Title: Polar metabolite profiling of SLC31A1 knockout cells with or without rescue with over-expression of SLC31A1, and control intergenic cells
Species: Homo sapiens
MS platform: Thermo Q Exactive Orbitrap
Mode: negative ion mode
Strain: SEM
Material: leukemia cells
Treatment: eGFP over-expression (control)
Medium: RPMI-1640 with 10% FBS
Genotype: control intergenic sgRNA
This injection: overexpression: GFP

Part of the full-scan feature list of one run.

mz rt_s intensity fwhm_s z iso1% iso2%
181.992 336 2.1e6 17 - - -
167.004 336 1.9e6 11 - - -
138.002 336 1.6e6 11 - - -
472.942 336 1.3e6 6 - - -
84.331 336 1.2e6 46 - - -
372.957 336 1.2e6 5 - - -
343.966 336 1.0e6 15 - - -
335.016 338 2.3e6 16 - - -
273.999 338 1.8e6 19 - - -
120.999 338 1.5e6 29 - - -
171.027 338 1.1e6 21 - - -
394.777 338 7.6e5 3 - - -
761.966 340 3.1e6 43 - - -
395.037 340 9.1e5 6 - - -
154.003 341 1.6e6 13 - - -
166.054 341 1.2e6 38 - - -
246.018 341 1.2e6 33 - - -
274.997 341 1.2e6 27 - - -
247.011 341 9.7e5 6 - - -
124.987 341 9.4e5 8 - - -
325.997 341 4.2e5 6 - - -
275.027 342 5.0e5 10 - - -
277.018 343 1.7e6 32 - - -
218.028 343 1.3e6 35 - - -
225.034 343 1.3e6 5 - - -
156.996 343 1.1e6 8 - - -
417.950 343 9.3e5 8 - - -
147.015 343 7.7e5 10 - - -
271.045 343 7.6e5 14 - - -
274.006 343 6.3e5 3 - - -
244.007 343 4.4e5 10 - - -
283.264 344 6.0e5 8 - - -
255.233 344 1.6e6 40 - - -
126.986 344 1.2e6 16 - - -
154.963 344 9.6e5 10 - - -
762.965 344 8.6e5 35 - - -
96.977 344 8.2e5 17 - - -
270.035 344 5.2e5 8 - - -
310.977 344 4.9e5 3 - - -
322.980 344 3.6e5 5 - - -
